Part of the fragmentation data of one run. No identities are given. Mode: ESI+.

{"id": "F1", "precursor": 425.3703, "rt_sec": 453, "data": [[93.0759, 4], [95.0799, 37], [101.0689, 28], [109.1049, 30], [133.1013, 25], [165.1221, 17], [179.1742, 15], [187.1459, 16], [191.1694, 21], [192.0263, 19], [207.1769, 24], [233.1860, 12], [255.2081, 15], [257.2265, 21], [259.2406, 16], [262.2661, 18], [286.3059, 4], [299.2786, 10], [308.2055, 14], [309.2733, 19], [361.2022, 17], [406.3630, 21], [407.3702, 41], [408.2940, 28], [408.3645, 18], [409.3771, 19], [423.3007, 28], [423.7871, 23], [425.3746, 100]]}

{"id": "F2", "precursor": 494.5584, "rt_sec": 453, "data": [[85.0746, 3], [103.0727, 2], [124.0783, 1], [125.0982, 1], [147.1140, 2], [161.1436, 3], [187.1042, 2], [194.1136, 3], [220.1873, 2], [242.2758, 1], [246.1275, 2], [254.2485, 2], [270.3119, 6], [271.1610, 2], [271.2591, 3], [281.0990, 1], [285.2754, 2], [298.3436, 4], [299.2961, 2], [312.2303, 2], [335.2382, 2], [353.2420, 2], [381.2731, 2], [403.2336, 2], [407.3059, 1], [415.2479, 2], [422.0665, 2], [423.2142, 1], [423.2942, 4], [439.3074, 2], [451.3505, 2], [477.3363, 2], [491.3273, 3], [492.3312, 6], [492.5530, 2], [494.5632, 100]]}

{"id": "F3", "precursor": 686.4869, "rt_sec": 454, "data": [[80.9469, 3], [83.0818, 3], [103.0704, 2], [133.0887, 14], [159.1324, 2], [174.1197, 3], [182.0935, 2], [186.0867, 3], [205.1437, 3], [215.1392, 3], [228.1178, 100], [229.1236, 6], [233.1334, 2], [269.1425, 2], [287.2598, 2], [317.1582, 2], [324.2114, 2], [325.1967, 2], [349.2036, 2], [405.3549, 2], [445.2165, 3], [479.3704, 3], [485.2486, 2], [489.3106, 3], [504.3456, 2], [534.3089, 3], [568.8563, 2], [572.3668, 2], [614.3289, 2], [614.6394, 2], [625.4633, 2], [628.4172, 3], [656.4479, 2], [656.9001, 3], [669.5405, 3], [680.9710, 2]]}

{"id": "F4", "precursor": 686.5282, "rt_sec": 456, "data": [[90.0620, 34], [95.0814, 26], [111.1127, 31], [115.0747, 34], [133.0834, 97], [147.1037, 52], [177.1100, 41], [197.2228, 30], [221.1393, 57], [225.1608, 31], [228.1192, 47], [229.1214, 24], [229.2058, 24], [240.2257, 24], [265.1475, 37], [314.1963, 27], [353.2841, 71], [354.2811, 51], [369.2107, 25], [375.2346, 24], [377.9784, 24], [381.1415, 33], [432.3782, 24], [466.1480, 47], [482.3931, 37], [507.2841, 24], [510.3239, 35], [563.3784, 33], [623.3521, 27], [628.4113, 28], [650.4105, 27], [669.5037, 64], [669.5450, 100], [670.5426, 66], [683.4408, 54], [684.4388, 33]]}

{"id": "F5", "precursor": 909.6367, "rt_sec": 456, "data": [[185.1852, 3], [228.1175, 3], [282.1326, 3], [300.0334, 2], [303.2861, 2], [308.7735, 2], [368.2283, 2], [380.9161, 3], [418.6799, 2], [421.2821, 2], [424.1363, 2], [439.0244, 2], [497.2758, 2], [529.3430, 2], [539.3210, 2], [565.1329, 1], [573.2971, 3], [578.8597, 2], [604.1813, 2], [678.9334, 2], [691.4862, 1], [710.5109, 2], [735.5179, 2], [752.0004, 2], [763.3860, 3], [791.3647, 2], [802.5346, 2], [858.8737, 2], [863.8884, 3], [872.8320, 2], [889.5461, 2], [891.6046, 1], [905.6819, 4], [906.6724, 3], [907.6281, 1], [909.6473, 100]]}

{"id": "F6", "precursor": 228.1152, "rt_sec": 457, "data": [[145.9494, 66], [186.9550, 87], [191.1621, 78], [200.9773, 100]]}

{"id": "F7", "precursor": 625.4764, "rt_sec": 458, "data": [[87.0400, 9], [89.0559, 4], [117.0904, 5], [131.0677, 4], [133.0825, 11], [164.9248, 4], [166.0468, 4], [175.1301, 4], [177.1122, 5], [205.1510, 4], [212.2000, 4], [221.1351, 6], [229.2154, 5], [243.2256, 5], [252.2224, 5], [253.2176, 4], [265.1867, 4], [273.2300, 5], [287.1426, 4], [292.9842, 5], [299.2859, 5], [301.2135, 4], [305.1552, 5], [313.3033, 8], [317.0012, 4], [317.1571, 4], [329.2156, 6], [413.9698, 6], [421.3419, 4], [458.9838, 4], [561.3676, 6], [621.7299, 4], [622.0293, 8], [623.0327, 11], [623.4124, 100], [625.4850, 20]]}

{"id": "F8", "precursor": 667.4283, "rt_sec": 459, "data": [[101.0599, 57], [111.1129, 72], [121.0163, 50], [127.1418, 54], [129.0865, 52], [133.0884, 50], [177.1089, 100], [212.1642, 43], [231.1581, 37], [289.2089, 40], [301.2152, 47], [311.2925, 45], [351.2840, 50], [361.1775, 37], [371.2391, 40], [377.2068, 41], [384.2528, 57], [406.2415, 45], [415.3019, 55], [416.2041, 61], [423.3027, 43], [426.2198, 43], [427.2902, 41], [446.2780, 61], [463.0489, 38], [466.3653, 43], [492.3541, 45], [493.3631, 49], [531.3434, 40], [578.3459, 66], [581.7314, 45], [591.8249, 47], [645.5721, 52], [664.4482, 72], [664.5671, 48], [664.9236, 49]]}

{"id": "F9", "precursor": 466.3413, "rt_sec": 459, "data": [[97.0983, 23], [105.0308, 80], [113.1188, 55], [175.1555, 67], [188.1224, 66], [209.1752, 62], [233.1780, 70], [236.1521, 91], [282.0488, 93], [321.1831, 46], [365.2458, 43], [370.8114, 59], [392.3277, 67], [405.1717, 52], [424.7903, 51], [427.2575, 59], [442.2169, 23], [446.3802, 39], [447.3672, 52], [449.3703, 62], [450.8213, 64], [451.3506, 100]]}

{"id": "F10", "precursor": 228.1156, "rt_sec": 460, "data": [[80.9787, 7], [109.1011, 13], [145.9504, 10], [186.9781, 6], [211.1204, 5], [212.0627, 7], [228.1172, 100]]}

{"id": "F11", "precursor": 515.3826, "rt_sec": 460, "data": [[80.9449, 39], [87.0755, 53], [89.0548, 64], [103.0726, 49], [147.1067, 39], [157.1179, 38], [161.1140, 69], [177.0086, 51], [183.1044, 34], [218.9070, 34], [218.9588, 33], [229.2113, 64], [235.1566, 32], [239.2338, 32], [243.2353, 32], [260.0497, 37], [277.1550, 53], [284.2278, 29], [286.7037, 47], [293.1678, 28], [298.2735, 32], [326.2702, 52], [333.1838, 28], [368.3770, 32], [371.2047, 30], [401.2991, 38], [426.2238, 32], [441.2956, 29], [455.3119, 36], [475.3232, 37], [507.3657, 60], [512.3701, 56], [513.3090, 62], [513.3555, 100], [513.4502, 41]]}

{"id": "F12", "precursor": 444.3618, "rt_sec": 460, "data": [[103.0710, 64], [115.0748, 63], [133.0852, 43], [138.9051, 23], [161.1171, 53], [187.1049, 36], [188.1236, 100], [191.1722, 8], [239.0933, 77], [255.0375, 47], [270.0812, 42], [273.2532, 69], [282.0701, 49], [303.8351, 36], [320.1369, 57], [321.3708, 26], [340.1355, 38], [359.1459, 35], [409.2403, 45], [423.2064, 56], [425.3703, 66], [425.6718, 24], [427.3371, 55], [444.3683, 89]]}

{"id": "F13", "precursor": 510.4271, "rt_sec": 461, "data": [[89.0642, 7], [117.0574, 5], [125.1282, 2], [133.0865, 15], [177.1109, 14], [228.1222, 5], [255.2609, 4], [275.1654, 5], [283.1683, 18], [343.3069, 4], [361.3281, 2], [397.2787, 3], [399.2781, 4], [403.2306, 4], [409.8628, 2], [431.2805, 4], [470.3722, 3], [473.2209, 2], [482.2431, 4], [485.4349, 2], [491.2977, 4], [493.4064, 100], [494.4126, 32], [494.4521, 5], [495.4149, 17], [505.3399, 3], [508.3912, 6], [508.5826, 23], [510.4334, 82]]}

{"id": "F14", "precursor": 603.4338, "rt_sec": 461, "data": [[85.0992, 46], [177.1128, 87], [186.1936, 71], [191.1325, 47], [207.9858, 39], [212.2001, 39], [228.1170, 44], [249.1750, 59], [257.2398, 55], [280.0611, 48], [297.2049, 56], [299.1714, 46], [300.0324, 40], [301.2128, 43], [315.1703, 57], [321.2260, 36], [322.1028, 43], [351.2214, 37], [351.2694, 56], [353.2711, 54], [389.3348, 40], [436.2528, 52], [475.2848, 48], [493.3353, 36], [496.0526, 52], [499.3662, 37], [507.3008, 59], [513.3337, 100], [534.3344, 37], [540.8603, 65], [575.3991, 62], [587.8434, 41], [601.3814, 47], [601.4167, 60], [601.5416, 62]]}

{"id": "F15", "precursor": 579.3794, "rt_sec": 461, "data": [[89.0575, 5], [133.0938, 4], [149.1156, 6], [169.0995, 7], [171.1688, 7], [177.1188, 10], [221.1371, 10], [243.1144, 4], [273.2203, 6], [276.9426, 7], [278.8308, 4], [299.0775, 6], [318.7233, 7], [325.2743, 5], [338.2850, 6], [371.1796, 5], [371.2404, 5], [378.7399, 6], [392.3417, 5], [427.3474, 7], [437.2416, 5], [450.2670, 6], [451.3787, 6], [461.2695, 8], [466.2699, 4], [491.8368, 5], [538.0602, 5], [573.4053, 5], [573.8962, 5], [576.2945, 5], [576.3944, 6], [577.4114, 5], [579.3876, 100]]}

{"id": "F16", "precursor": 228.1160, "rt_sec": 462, "data": [[145.9490, 100], [182.9575, 46], [200.9697, 24], [201.1818, 31]]}

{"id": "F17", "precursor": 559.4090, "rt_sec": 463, "data": [[127.1436, 7], [166.0854, 9], [199.1229, 7], [205.1420, 8], [208.0278, 6], [219.1552, 6], [228.1215, 9], [267.9892, 7], [281.0631, 8], [309.1954, 6], [326.7449, 5], [330.2399, 7], [333.1941, 8], [344.3303, 6], [372.1111, 6], [372.1540, 5], [373.0952, 6], [397.1251, 5], [402.9904, 7], [407.2922, 5], [410.0191, 6], [427.3098, 9], [445.1060, 5], [452.0766, 9], [460.2095, 6], [474.3509, 6], [543.1368, 5], [551.2999, 5], [552.3644, 6], [556.3422, 6], [557.3440, 7], [557.3989, 9], [557.4691, 11], [559.4155, 100]]}

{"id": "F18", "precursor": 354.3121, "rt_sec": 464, "data": [[77.0010, 4], [81.0690, 6], [97.0447, 7], [99.0613, 6], [100.0588, 2], [101.0501, 2], [102.0400, 5], [105.0530, 5], [108.0508, 6], [111.0726, 6], [115.0354, 5], [117.0793, 8], [127.0891, 3], [129.0722, 3], [131.0827, 3], [137.1277, 5], [147.0819, 5], [167.1694, 4], [186.1432, 1], [195.2014, 4], [232.2191, 5], [235.8360, 3], [265.2362, 4], [275.0690, 3], [303.2661, 5], [310.3700, 3], [311.9192, 2], [312.2680, 5], [313.2979, 9], [331.2999, 82], [332.3014, 18], [332.3513, 5], [335.2874, 2], [349.3060, 4], [352.3813, 11], [354.3170, 100]]}

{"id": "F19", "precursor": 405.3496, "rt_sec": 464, "data": [[89.0594, 15], [151.0927, 9], [165.0019, 5], [177.1083, 21], [191.1751, 10], [195.1214, 66], [209.2244, 7], [211.2423, 6], [228.1172, 6], [249.2986, 3], [256.2551, 5], [365.1639, 4], [403.2657, 7], [405.3555, 100]]}

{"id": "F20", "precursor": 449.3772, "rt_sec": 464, "data": [[127.1433, 24], [127.1656, 27], [146.1050, 21], [211.2461, 27], [226.9728, 18], [239.1395, 27], [254.2509, 24], [261.0690, 9], [261.2158, 24], [270.3188, 20], [275.0973, 16], [333.1151, 21], [358.7811, 18], [391.9613, 17], [405.3423, 9], [409.7293, 23], [426.1346, 18], [431.0590, 7], [431.3387, 16], [436.8606, 9], [442.3538, 11], [443.4867, 6], [446.4362, 11], [447.2300, 19], [447.3099, 49], [447.4413, 13], [447.4781, 13], [449.3835, 100]]}

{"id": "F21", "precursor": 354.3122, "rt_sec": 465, "data": [[95.0238, 7], [96.8926, 5], [97.0469, 5], [97.0966, 4], [99.0611, 13], [101.0393, 7], [111.0612, 7], [113.0795, 4], [127.0929, 4], [131.0856, 4], [147.0816, 5], [164.1156, 4], [164.8655, 3], [227.2189, 5], [228.0902, 6], [228.1290, 10], [251.2679, 5], [289.2361, 4], [290.2253, 4], [295.2470, 6], [295.2867, 4], [296.2862, 11], [299.3438, 4], [312.2720, 3], [313.2455, 3], [313.2856, 36], [314.3056, 4], [316.8600, 3], [331.2989, 71], [332.3139, 19], [333.3014, 6], [334.4038, 3], [349.3315, 6], [352.2845, 4], [352.3940, 4], [354.3130, 100]]}

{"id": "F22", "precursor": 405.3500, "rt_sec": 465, "data": [[85.1005, 41], [115.0701, 19], [133.0870, 26], [151.0932, 22], [177.1073, 21], [195.1187, 100], [195.1619, 25], [195.1874, 39], [207.0340, 22], [228.2125, 16], [272.1531, 28], [287.0772, 16], [288.0799, 32], [321.8157, 32], [340.2208, 18], [358.2853, 23], [386.3301, 13], [403.1190, 15], [403.2849, 31], [405.3499, 53]]}

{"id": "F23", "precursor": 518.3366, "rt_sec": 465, "data": [[89.0595, 21], [99.0793, 21], [103.0749, 44], [131.1013, 22], [133.0903, 22], [143.0706, 22], [143.1098, 18], [145.1390, 30], [146.1030, 22], [161.1188, 22], [181.1155, 31], [191.1329, 21], [217.1938, 22], [229.2212, 27], [249.1021, 20], [263.1732, 17], [299.0771, 25], [303.1660, 19], [305.1565, 18], [311.9903, 22], [314.1407, 23], [351.2342, 22], [356.0622, 22], [380.2043, 29], [424.3438, 18], [469.2920, 18], [470.3751, 22], [481.3831, 20], [482.3776, 18], [486.3418, 25], [499.3321, 18], [515.3975, 100], [516.3453, 26], [516.3774, 22], [518.3301, 74]]}

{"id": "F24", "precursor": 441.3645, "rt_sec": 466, "data": [[83.0817, 5], [95.0830, 5], [109.0987, 5], [119.0822, 6], [121.0992, 5], [127.1137, 6], [137.1216, 5], [139.0339, 5], [145.1240, 5], [147.1154, 5], [155.1765, 5], [188.1474, 8], [189.1617, 5], [197.1319, 5], [201.1399, 4], [201.1615, 6], [203.1824, 5], [207.1776, 5], [217.1933, 8], [233.1175, 5], [235.2123, 6], [245.2270, 4], [252.2353, 5], [277.8273, 5], [284.8141, 5], [295.2634, 5], [305.2437, 6], [343.2916, 5], [357.1854, 6], [396.2180, 5], [423.3606, 29], [424.3667, 9], [425.3832, 5], [439.3276, 8], [439.4200, 6], [441.3708, 100]]}

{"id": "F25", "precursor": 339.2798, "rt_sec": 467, "data": [[82.9389, 8], [165.7941, 6], [196.2099, 26], [198.0889, 32], [202.1639, 14], [247.2520, 22], [253.1249, 12], [257.2486, 20], [319.2615, 18], [339.2802, 100]]}

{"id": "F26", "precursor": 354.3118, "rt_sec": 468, "data": [[101.0402, 7], [107.0417, 3], [111.0588, 3], [113.0957, 4], [117.0705, 4], [118.0765, 3], [127.0913, 4], [129.0747, 3], [131.0892, 3], [133.1115, 2], [147.0801, 3], [223.2411, 3], [228.1265, 5], [229.9505, 4], [256.1324, 3], [272.2418, 4], [295.2617, 4], [299.3106, 4], [301.2507, 2], [311.1386, 2], [311.2711, 3], [313.2941, 18], [314.2947, 13], [329.2847, 3], [331.2621, 2], [331.3002, 100], [331.3475, 4], [331.9099, 3], [332.3008, 24], [333.3025, 3], [334.9334, 4], [336.3123, 4], [337.3035, 2], [349.3051, 2], [352.3674, 3], [352.3945, 4]]}

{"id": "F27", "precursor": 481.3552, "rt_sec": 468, "data": [[128.1005, 37], [193.0572, 46], [205.1475, 53], [214.1572, 34], [215.1755, 46], [235.1724, 52], [245.0955, 45], [276.8201, 25], [281.1288, 40], [287.2581, 40], [307.2174, 35], [341.1741, 50], [344.7477, 9], [359.1489, 35], [367.2753, 34], [395.2391, 35], [406.3523, 45], [413.3889, 69], [419.0519, 36], [421.8318, 21], [423.3411, 58], [441.3528, 39], [441.3946, 35], [441.4289, 48], [451.7391, 28], [455.3601, 27], [462.4343, 36], [463.1843, 32], [463.3364, 17], [479.3053, 27], [479.3432, 100], [479.3881, 30]]}

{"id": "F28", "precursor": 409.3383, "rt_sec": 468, "data": [[80.9493, 12], [95.0849, 41], [121.1044, 25], [121.1553, 18], [133.0833, 13], [147.1170, 11], [159.0992, 8], [163.1115, 11], [173.1275, 14], [175.1465, 43], [177.1647, 14], [178.1613, 12], [187.1499, 21], [189.1540, 9], [191.1464, 11], [191.1750, 35], [195.1147, 9], [201.1587, 10], [202.1669, 12], [203.1919, 12], [205.1941, 11], [206.1604, 9], [213.1588, 11], [215.1614, 12], [217.8751, 11], [219.1719, 17], [227.1802, 9], [235.1817, 14], [245.1896, 18], [257.2268, 13], [269.9631, 8], [296.2472, 10], [313.2509, 25], [339.2821, 12], [392.3730, 10], [409.3441, 100]]}

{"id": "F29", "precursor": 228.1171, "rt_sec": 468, "data": [[128.9633, 16], [163.1517, 27], [171.1380, 15], [182.9571, 18], [184.9879, 26], [226.0922, 10], [228.1199, 100]]}

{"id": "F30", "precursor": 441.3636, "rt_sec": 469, "data": [[93.0753, 23], [96.0855, 15], [133.0975, 17], [139.9826, 15], [147.1149, 19], [159.1210, 23], [163.1474, 33], [175.1460, 16], [183.0417, 16], [189.1570, 17], [190.1666, 14], [191.1755, 58], [192.1812, 16], [203.1752, 23], [205.1964, 21], [207.0569, 16], [207.1729, 19], [213.1642, 17], [219.1729, 21], [221.1884, 63], [233.1823, 15], [235.2040, 19], [254.0718, 22], [254.9834, 15], [275.2367, 21], [288.2362, 15], [390.1972, 15], [398.0564, 15], [411.3706, 23], [412.3635, 23], [414.3003, 16], [423.3635, 100], [424.3647, 15], [425.3777, 25], [439.4589, 15], [439.8497, 16]]}

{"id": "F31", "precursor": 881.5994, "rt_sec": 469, "data": [[133.0750, 11], [206.9146, 8], [227.1988, 7], [267.0811, 7], [282.2397, 7], [301.0493, 8], [306.2379, 6], [331.1679, 7], [439.3134, 4], [497.3675, 7], [503.2364, 7], [514.3451, 7], [520.2739, 8], [525.8201, 10], [526.3633, 5], [535.4235, 4], [547.2184, 4], [568.7935, 4], [600.9407, 5], [619.4101, 5], [682.9676, 6], [700.4000, 7], [702.8337, 9], [705.3709, 4], [729.7678, 20], [732.5493, 7], [744.8016, 7], [769.8233, 6], [792.4540, 5], [801.6051, 7], [802.6234, 6], [822.5311, 6], [878.6042, 6], [879.5896, 4], [879.6796, 5], [881.6097, 100]]}

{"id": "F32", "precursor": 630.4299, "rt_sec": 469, "data": [[90.0604, 80], [117.0875, 100], [135.1006, 92], [161.1232, 50], [177.1259, 63], [203.1650, 50], [206.1386, 54], [219.0306, 49], [228.1249, 49], [233.1721, 55], [244.1635, 68], [273.1958, 60], [302.2080, 66], [356.8442, 46], [360.3061, 40], [381.3044, 46], [405.2816, 49], [429.2767, 46], [446.3312, 49], [462.2772, 54], [505.3207, 43], [511.0855, 43], [533.3419, 54], [545.3590, 49], [568.8694, 82], [587.3522, 47], [590.9943, 45], [597.8754, 51], [621.3890, 41], [626.9247, 49], [627.3293, 49], [627.5035, 46], [628.4719, 53]]}

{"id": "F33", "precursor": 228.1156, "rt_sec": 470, "data": [[228.1226, 100], [228.2495, 4]]}

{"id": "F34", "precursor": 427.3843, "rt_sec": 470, "data": [[91.0515, 27], [93.0656, 18], [95.0818, 33], [97.0627, 20], [109.0970, 49], [119.0849, 25], [121.0985, 49], [123.1127, 52], [135.1128, 56], [136.1217, 20], [137.1307, 25], [149.1307, 28], [161.1352, 16], [163.1458, 39], [177.1633, 21], [178.1113, 21], [179.1387, 68], [187.1491, 16], [189.1594, 57], [191.1759, 47], [205.1893, 45], [205.9395, 16], [207.1715, 46], [207.2038, 15], [207.2392, 27], [215.1795, 22], [217.1950, 53], [219.2117, 66], [220.2177, 15], [221.1870, 36], [236.2112, 16], [300.9951, 16], [371.3283, 16], [384.3429, 17], [409.3838, 100], [410.3822, 43]]}

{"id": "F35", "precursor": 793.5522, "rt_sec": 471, "data": [[98.9168, 95], [145.1144, 88], [156.0386, 73], [175.0971, 37], [227.1961, 71], [241.1842, 62], [297.8346, 43], [317.2052, 73], [325.7612, 64], [342.7768, 47], [353.2895, 84], [357.1827, 73], [357.2165, 61], [377.2110, 84], [396.8243, 50], [423.7119, 56], [475.2729, 81], [528.8024, 40], [544.7020, 37], [585.3405, 59], [590.0691, 38], [624.8887, 75], [633.3732, 82], [673.2374, 62], [673.5015, 42], [675.3568, 55], [718.1690, 36], [731.5131, 57], [736.5090, 42], [738.4225, 49], [751.1961, 48], [759.5084, 94], [789.5032, 78], [790.5993, 86], [790.9488, 45], [791.5395, 100]]}

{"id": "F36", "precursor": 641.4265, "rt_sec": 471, "data": [[89.0589, 6], [133.0849, 10], [143.1037, 7], [172.1199, 10], [185.1888, 6], [248.8705, 5], [271.2713, 11], [284.2697, 6], [288.2241, 4], [289.9065, 4], [343.1826, 5], [381.2456, 5], [381.7589, 4], [387.2283, 4], [389.2492, 7], [392.3019, 5], [415.2527, 4], [467.3358, 4], [481.3617, 8], [483.2847, 6], [497.3713, 8], [499.3603, 4], [543.3725, 4], [553.4033, 5], [559.4042, 9], [572.4188, 8], [585.4002, 6], [589.4313, 4], [597.9039, 6], [638.3917, 5], [638.6210, 7], [638.9365, 6], [641.4311, 100]]}

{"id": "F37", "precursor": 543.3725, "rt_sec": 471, "data": [[154.0897, 69], [169.0751, 72], [171.1711, 100], [198.8627, 79], [207.0169, 65], [225.0935, 53], [249.1774, 76], [257.2469, 99], [319.2229, 39], [371.2285, 69], [375.3021, 78], [409.2757, 80], [443.2969, 50], [462.3354, 59], [467.3110, 42], [473.2538, 53], [500.0554, 45], [522.4363, 79], [523.4500, 68], [540.5733, 49], [541.3546, 53], [543.3676, 80]]}

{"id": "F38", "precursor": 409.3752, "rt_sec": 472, "data": [[82.9431, 6], [95.0832, 15], [109.1031, 15], [123.1267, 9], [133.0846, 11], [135.1131, 25], [147.1137, 9], [149.1298, 24], [151.1669, 8], [163.1461, 21], [177.1663, 14], [179.1839, 16], [189.1663, 14], [190.1608, 10], [191.1192, 11], [191.1812, 12], [192.1828, 12], [201.0126, 9], [205.1933, 37], [207.1757, 18], [215.1721, 5], [217.1924, 10], [219.2076, 15], [220.2097, 9], [229.1941, 12], [231.2161, 11], [243.2159, 16], [244.2097, 7], [247.2400, 8], [259.2570, 13], [271.2365, 30], [273.2487, 6], [285.2584, 12], [311.3116, 10], [365.7300, 7], [409.3797, 100]]}

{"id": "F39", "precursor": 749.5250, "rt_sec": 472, "data": [[191.1313, 1], [209.1314, 1], [279.1631, 2], [290.2298, 1], [355.0069, 1], [359.2202, 1], [377.2078, 1], [382.7668, 1], [433.2682, 1], [435.2244, 1], [441.5254, 1], [457.2220, 1], [479.2455, 1], [479.2789, 1], [481.3743, 2], [482.3640, 1], [513.7417, 1], [543.4061, 1], [546.6888, 1], [578.9417, 1], [619.9058, 2], [621.4515, 1], [629.4570, 1], [647.4655, 1], [665.4557, 1], [669.5138, 1], [681.9305, 1], [695.0760, 1], [695.3898, 1], [700.9973, 1], [706.9939, 1], [714.1133, 1], [745.5753, 1], [746.5375, 1], [747.5198, 3], [749.5348, 100]]}

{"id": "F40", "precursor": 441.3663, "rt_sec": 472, "data": [[80.9460, 20], [115.1055, 13], [119.0832, 16], [145.1015, 14], [149.1282, 13], [151.1113, 16], [173.1467, 11], [175.1275, 31], [177.1632, 16], [187.1525, 13], [201.1628, 12], [203.1755, 13], [217.1929, 11], [221.1855, 27], [227.2000, 11], [228.1176, 15], [233.1674, 11], [233.1920, 14], [234.0114, 12], [235.2055, 16], [269.0126, 10], [271.0102, 11], [284.2509, 13], [285.2555, 19], [309.2082, 14], [347.2853, 15], [351.3202, 12], [367.7949, 11], [423.0280, 13], [423.3585, 54], [424.3831, 17], [425.3797, 15], [438.4630, 16], [439.3097, 13], [439.5041, 12], [441.3717, 100]]}

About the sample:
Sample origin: Homo sapiens
MS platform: maXis
Study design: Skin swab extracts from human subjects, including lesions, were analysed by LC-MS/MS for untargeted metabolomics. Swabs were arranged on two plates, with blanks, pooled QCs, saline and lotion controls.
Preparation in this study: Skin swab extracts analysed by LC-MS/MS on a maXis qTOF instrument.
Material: skin swab extract
Project: skin swabs
Keywords: skin swabs, lesions
